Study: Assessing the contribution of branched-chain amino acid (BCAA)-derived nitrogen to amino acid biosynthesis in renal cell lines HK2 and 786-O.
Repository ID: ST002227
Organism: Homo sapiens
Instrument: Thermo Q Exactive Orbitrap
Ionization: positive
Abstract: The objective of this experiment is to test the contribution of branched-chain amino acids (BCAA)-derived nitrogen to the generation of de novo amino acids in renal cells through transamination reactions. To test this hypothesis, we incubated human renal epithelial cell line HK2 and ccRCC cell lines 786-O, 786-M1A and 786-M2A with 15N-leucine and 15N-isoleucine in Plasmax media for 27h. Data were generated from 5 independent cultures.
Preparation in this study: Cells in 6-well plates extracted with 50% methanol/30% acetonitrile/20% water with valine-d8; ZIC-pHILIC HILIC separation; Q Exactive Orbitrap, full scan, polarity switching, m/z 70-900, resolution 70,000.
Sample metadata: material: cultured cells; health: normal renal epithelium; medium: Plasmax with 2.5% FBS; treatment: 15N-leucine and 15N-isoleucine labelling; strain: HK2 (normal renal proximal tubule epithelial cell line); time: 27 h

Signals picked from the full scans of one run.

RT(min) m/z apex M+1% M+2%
15.24 148.109 1.1e5 - -
15.26 147.106 1.2e5 - -
15.28 173.081 1.3e5 - -
15.28 621.316 1.2e5 121 -
15.28 127.111 1.1e5 - -
15.30 706.649 1.3e5 - -
15.32 155.106 1.1e5 - -
15.34 180.044 9.2e5 - -
15.39 277.198 1.8e5 - -
15.41 212.104 1.5e5 - -
15.41 100.039 1.1e5 - -
15.43 706.935 1.7e5 - -
15.43 619.194 1.1e5 - -
15.45 251.175 1.8e5 - -
15.47 155.117 1.1e5 - -
15.51 139.050 1.5e5 - -
15.54 203.222 2.5e5 - -
15.54 260.879 1.9e5 - -
15.56 238.897 1.7e5 - -
15.56 111.044 9.6e4 - -
15.58 98.984 8.4e5 - -
15.58 537.164 1.6e5 - -
15.58 617.820 1.0e5 - -
15.64 212.085 1.7e5 - -
15.66 619.069 1.2e5 - -
15.69 252.163 3.8e5 23 -
15.69 170.117 1.8e5 - -
15.69 622.189 1.0e5 - -
15.69 191.127 1.0e5 - -
15.73 276.195 8.8e5 - -
15.73 332.004 3.9e5 - -
15.73 256.165 2.4e5 - -
15.73 198.112 1.1e5 - -
15.75 212.105 1.5e5 - -
15.75 85.051 1.4e5 - -
15.75 706.222 9.8e4 - -
15.75 326.850 9.6e4 - -
15.77 621.815 1.2e5 - -
15.80 189.134 1.2e6 8 -
15.80 190.049 1.7e5 - -
15.80 233.149 9.8e4 - -
15.82 177.054 3.0e5 - -
15.84 280.163 1.4e5 - -
15.84 706.508 1.0e5 - -
15.88 139.050 1.8e5 - -
15.90 212.103 1.4e5 - -
15.93 621.191 1.3e5 - -
15.95 332.998 4.0e5 - -
15.95 157.028 2.4e5 - -
15.97 147.168 5.3e5 - -
15.97 621.316 1.3e5 - -
15.97 706.651 1.3e5 - -
15.97 188.128 1.2e5 - -
15.97 146.081 1.2e5 - -
15.99 237.195 1.0e5 - -
15.99 617.820 1.0e5 - -
15.99 215.023 9.8e4 - -
16.01 619.069 1.2e5 - -
16.03 124.041 9.8e4 - -
16.03 111.055 9.7e4 - -
16.05 154.086 9.7e4 - -
16.08 257.148 1.2e5 - -
16.08 289.227 9.9e4 - -
16.10 112.112 3.0e5 - -
16.10 141.050 1.8e5 - -
16.10 156.101 1.1e5 - -
16.10 709.645 1.1e5 - -
16.12 98.984 9.1e5 - -
16.12 275.257 1.2e5 - -
16.12 134.081 1.0e5 - -
16.14 227.102 1.5e5 - -
16.14 105.953 1.3e5 - -
16.14 166.064 1.2e5 - -
16.14 128.107 1.1e5 - -
16.16 618.320 1.9e5 - -
16.16 400.243 1.3e5 - -
16.18 328.010 1.3e6 - -
16.18 212.104 1.5e5 - -
16.18 538.161 1.0e5 - -
16.25 219.189 3.2e5 - -
16.25 212.084 1.6e5 - -
16.27 164.066 6.7e5 - -
16.27 129.127 1.5e5 - -
16.27 210.169 1.1e5 - -
16.27 706.080 1.0e5 - -
16.27 166.046 9.7e4 - -
16.29 223.096 2.0e5 - -
16.31 149.023 7.5e5 - -
16.31 279.158 5.4e5 - -
16.31 125.038 1.2e5 - -
16.31 707.221 1.1e5 - -
16.31 237.169 1.0e5 - -
16.33 236.149 9.9e4 - -
16.33 153.090 9.8e4 - -
16.35 252.996 7.6e5 - -
16.35 316.187 2.3e5 - -
16.35 144.102 1.5e5 - -
16.35 212.104 1.4e5 - -
16.38 250.999 1.2e6 - -
16.38 123.040 6.4e5 - -
16.38 223.050 1.1e5 - -
16.38 131.106 1.0e5 - -
16.40 88.112 4.1e5 - -
16.40 158.081 1.6e5 - -
16.44 310.234 3.0e5 - -
16.46 137.079 1.0e5 - -
16.48 186.112 9.6e4 - -
16.50 405.198 1.4e5 - -
16.52 183.101 9.5e4 - -
16.57 140.021 1.6e5 - -
16.59 621.191 9.5e4 - -
16.65 136.075 9.9e5 - -
16.65 202.068 1.2e5 - -
16.67 159.065 2.0e5 - -
16.67 618.569 1.5e5 - -
16.67 212.086 1.5e5 - -
16.67 619.194 1.0e5 - -
16.70 177.112 1.1e5 - -
16.72 182.023 4.7e5 - -
16.72 242.157 1.4e5 - -
16.76 217.106 8.7e5 - -
16.76 147.162 3.0e5 - -
16.76 264.158 1.1e5 - -
16.76 706.792 1.1e5 - -
16.78 174.992 2.9e5 - -
16.78 140.997 1.6e5 - -
16.78 197.153 9.8e4 - -
16.80 136.112 5.4e5 - -
16.83 346.030 4.3e5 14 38
16.83 247.226 1.0e5 - -
16.87 215.163 1.3e5 - -
16.89 372.065 1.8e5 - -
16.89 254.993 1.3e5 - -
16.89 284.196 1.3e5 - -
16.89 176.989 1.0e5 - -
16.91 119.039 1.1e5 - -
16.93 136.105 1.1e5 - -
16.95 332.278 1.9e5 - -
16.98 280.163 1.2e5 - -
16.98 618.195 1.1e5 - -
17.00 112.120 2.1e5 - -
17.00 212.105 1.5e5 - -
17.02 330.007 1.2e6 - -
17.02 344.033 4.2e5 - -
17.02 252.048 1.1e5 - -
17.04 374.062 1.4e5 - -
17.04 706.080 1.2e5 - -
17.04 617.821 1.1e5 - -
17.08 619.069 1.1e5 - -
17.08 621.191 1.0e5 - -
17.10 98.984 9.2e5 - -
17.10 143.039 3.7e5 - -
17.10 621.316 1.1e5 - -
17.10 252.003 1.0e5 - -
17.12 250.050 1.2e6 8 -
17.12 88.075 1.1e6 5 -
17.12 234.133 3.1e5 - -
17.12 79.021 1.4e5 - -
17.12 130.966 1.1e5 - -
17.15 306.253 2.1e5 - -
17.15 706.935 1.5e5 - -
17.15 325.176 1.3e5 - -
17.17 160.180 2.3e5 - -
17.17 232.040 1.7e5 - -
17.17 116.002 1.2e5 - -
17.21 121.966 1.2e5 - -
17.23 107.070 2.6e5 - -
17.30 158.096 1.2e5 - -
17.30 167.106 1.1e5 - -
17.30 208.001 1.1e5 - -
17.32 137.983 6.3e5 - -
17.32 256.058 5.8e5 - -
17.32 166.974 4.8e5 - -
17.32 96.957 3.5e5 - -
17.32 296.050 2.6e5 - -
17.32 243.119 1.3e5 - -
17.32 301.140 1.2e5 - -
17.32 166.143 1.2e5 - -
17.34 203.955 5.6e5 - -
17.34 142.948 5.0e5 - -
17.34 350.229 2.7e5 - -
17.34 204.922 1.3e5 - -
17.34 120.972 1.0e5 - -
17.36 268.892 1.3e6 - -
17.36 162.928 7.4e5 - -
17.36 164.929 6.9e5 - -
17.36 136.949 6.7e5 - -
17.36 252.024 3.0e5 - -
17.36 140.971 3.0e5 - -
17.36 186.943 2.7e5 - -
17.36 152.948 2.7e5 - -
17.36 226.936 2.6e5 - -
17.36 253.058 2.2e5 - -
17.36 199.093 2.0e5 - -
17.36 201.109 1.9e5 - -
17.36 177.976 1.6e5 - -
17.36 352.874 1.6e5 - -
17.36 312.906 1.4e5 - -
17.36 286.927 1.1e5 - -
17.38 308.885 1.0e6 - -
17.38 215.125 7.7e5 - -
17.38 226.904 5.9e5 - -
17.38 186.911 5.3e5 - -
17.38 292.907 2.7e5 - -
17.38 348.877 2.2e5 - -
17.38 213.109 2.0e5 - -
17.38 257.135 1.8e5 - -
17.38 234.820 1.5e5 - -
17.38 259.150 1.1e5 - -
17.40 374.856 7.4e5 - -
17.40 168.967 1.5e5 - -
17.42 480.820 2.9e5 - -
17.42 239.088 2.8e5 - -
17.42 142.966 2.6e5 - -
17.42 454.841 2.5e5 - -
17.42 334.864 1.9e5 - -
17.44 128.913 9.1e5 - -
17.44 571.848 6.8e5 42 -
17.44 128.972 5.8e5 - -
17.44 404.885 5.6e5 - -
17.44 242.913 5.4e5 - -
17.44 623.827 4.3e5 - -
17.44 603.818 3.9e5 - -
17.44 448.849 3.8e5 - -
17.44 302.904 3.7e5 - -
17.44 266.896 3.1e5 - -
17.44 359.921 3.0e5 - -
17.44 583.809 2.5e5 - -
17.44 315.905 1.1e5 - -
17.46 128.959 1.2e6 - -
17.46 234.905 8.5e5 - -
17.46 234.927 7.0e5 - -
17.46 742.754 6.8e5 - -
17.46 274.922 4.3e5 - -
17.46 128.943 4.3e5 - -
17.46 559.854 3.9e5 - -
17.46 590.854 3.8e5 - -
17.46 747.827 3.5e5 - -
17.46 442.874 3.1e5 - -
17.46 250.948 2.8e5 - -
17.46 147.998 2.1e5 - -
17.46 145.980 2.0e5 - -
17.46 342.895 1.9e5 - -
17.48 674.836 1.1e6 - -
17.48 310.206 6.8e5 - -
17.48 274.894 6.8e5 - -
17.48 128.935 6.7e5 - -
17.48 350.986 6.4e5 - -
17.48 348.989 5.8e5 - -
17.48 317.915 5.5e5 - -
17.48 656.800 5.3e5 - -
17.48 227.124 4.5e5 - -
17.48 186.956 4.4e5 - -
17.48 686.328 3.6e5 - -
17.48 539.844 3.4e5 - -
17.48 251.943 3.1e5 - -
17.48 408.868 2.8e5 - -
17.48 349.195 2.7e5 - -
17.48 104.992 1.3e5 - -
17.51 185.114 1.3e6 - -
17.51 643.836 1.1e6 - -
17.51 696.818 8.4e5 - -
17.51 209.972 8.0e5 - -
17.51 601.845 7.8e5 - -
17.51 171.098 7.2e5 - -
17.51 665.818 6.4e5 - -
17.51 581.836 6.3e5 - -
17.51 707.809 5.5e5 - -
17.51 705.835 5.2e5 - -
17.51 663.845 5.0e5 - -
17.51 634.819 4.1e5 - -
17.51 541.818 4.1e5 - -
17.51 645.809 3.5e5 - -
17.51 625.799 3.5e5 - -
17.51 528.854 3.5e5 - -
17.51 717.329 3.3e5 - -
17.51 687.799 2.9e5 - -
17.51 316.920 2.8e5 - -
17.51 594.802 2.7e5 - -
17.51 173.078 2.7e5 - -
17.51 675.337 2.6e5 - -
17.53 169.979 1.3e6 - -
17.53 157.083 1.2e6 - -
17.53 685.827 1.2e6 - -
17.53 102.974 8.6e5 - -
17.53 727.817 7.9e5 - -
17.53 612.836 7.6e5 - -
17.53 698.763 6.7e5 - -
17.53 105.042 6.2e5 - -
17.53 104.008 4.8e5 - -
17.53 749.800 4.3e5 - -
17.53 292.920 4.3e5 - -
17.53 550.836 3.4e5 - -
17.53 621.854 3.4e5 - -
17.53 667.790 3.3e5 - -
17.53 248.930 3.2e5 - -
17.53 586.783 2.4e5 - -
17.55 526.829 4.7e5 - -
17.55 414.848 4.2e5 - -
17.55 236.932 4.0e5 - -
17.55 234.955 3.6e5 - -
17.55 211.951 2.1e5 - -
17.55 234.898 2.1e5 - -
17.55 253.961 1.9e5 - -
17.55 234.817 1.1e5 - -
17.55 497.853 1.1e5 - -
17.55 644.338 1.1e5 - -
17.57 128.964 7.3e5 - -
17.57 170.950 5.8e5 - -
17.57 213.145 3.2e5 - -
17.57 180.963 3.0e5 - -
17.57 274.864 3.0e5 - -
17.57 352.983 2.9e5 - -
17.57 318.879 2.9e5 - -
17.57 168.968 2.5e5 - -
17.57 168.924 2.5e5 - -
17.57 127.969 1.8e5 - -
17.57 673.805 1.3e5 - -
17.59 128.966 1.2e6 - -
17.59 128.914 8.2e5 - -
17.59 682.822 4.2e5 - -
17.59 234.881 4.0e5 - -
17.59 254.932 2.5e5 - -
17.59 640.832 2.4e5 - -
17.59 605.791 2.1e5 - -
17.61 736.746 4.1e5 - -
17.61 693.814 3.6e5 - -
17.61 139.017 3.6e5 - -
17.61 651.823 3.0e5 - -
17.61 714.736 1.9e5 - -
17.61 168.922 1.4e5 - -
17.61 370.868 1.1e5 - -
17.63 732.801 1.3e6 - -
17.63 626.837 1.1e6 - -
17.63 714.764 6.4e5 - -
17.63 652.764 6.3e5 - -
17.63 674.746 6.3e5 - -
17.63 458.873 5.5e5 - -
17.63 128.994 5.0e5 - -
17.63 273.166 3.6e5 - -
17.63 704.805 2.9e5 - -
17.63 398.871 2.1e5 - -
17.63 570.782 1.8e5 - -
17.63 628.809 1.5e5 - -
17.65 608.800 1.2e6 - -
17.65 436.840 1.0e6 - -
17.65 546.802 1.0e6 - -
17.65 630.783 9.0e5 - -
17.65 710.818 8.8e5 - -
17.65 692.782 8.3e5 - -
17.65 608.774 7.4e5 - -
17.65 374.866 7.0e5 - -
17.65 748.775 4.4e5 - -
17.65 646.756 3.6e5 - -
17.65 662.813 3.0e5 - -
17.65 659.810 1.7e5 - -
17.67 144.921 6.3e5 - -
17.67 540.793 5.5e5 - -
17.67 374.891 5.1e5 - -
17.67 562.775 3.6e5 - -
17.67 122.945 2.2e5 - -
17.67 229.140 1.9e5 - -
17.67 734.802 1.9e5 - -
17.67 666.792 1.6e5 - -
17.67 144.879 1.5e5 - -
17.70 330.875 1.1e6 - -
17.70 558.829 1.0e6 - -
17.70 664.793 7.4e5 - -
17.70 518.811 7.4e5 - -
17.70 584.756 6.7e5 - -
17.70 686.774 5.5e5 - -
17.70 518.785 5.5e5 - -
17.70 624.774 3.8e5 - -
17.70 642.810 3.8e5 - -
17.70 726.792 3.2e5 - -
17.70 474.847 3.2e5 - -
17.70 624.748 2.7e5 - -
17.70 390.829 2.4e5 - -
17.70 668.737 2.3e5 - -
17.70 452.813 2.1e5 - -
17.70 730.738 1.8e5 - -
17.70 436.826 1.2e5 - -
17.72 478.792 1.2e6 - -
17.72 434.829 1.1e6 - -
17.72 412.847 9.8e5 - -
17.72 580.811 9.7e5 - -
17.72 456.811 8.7e5 - -
17.72 602.793 5.4e5 - -
17.72 228.006 4.1e5 - -
17.72 290.909 3.7e5 - -
17.72 240.885 3.5e5 - -
17.72 374.826 3.3e5 - -
17.72 80.953 3.3e5 - -
17.72 708.755 2.9e5 - -
17.72 346.849 2.7e5 - -
17.72 414.819 2.7e5 - -
17.72 680.766 2.6e5 - -
17.72 226.909 2.1e5 - -
17.72 258.887 1.3e5 - -
17.72 604.791 1.3e5 - -
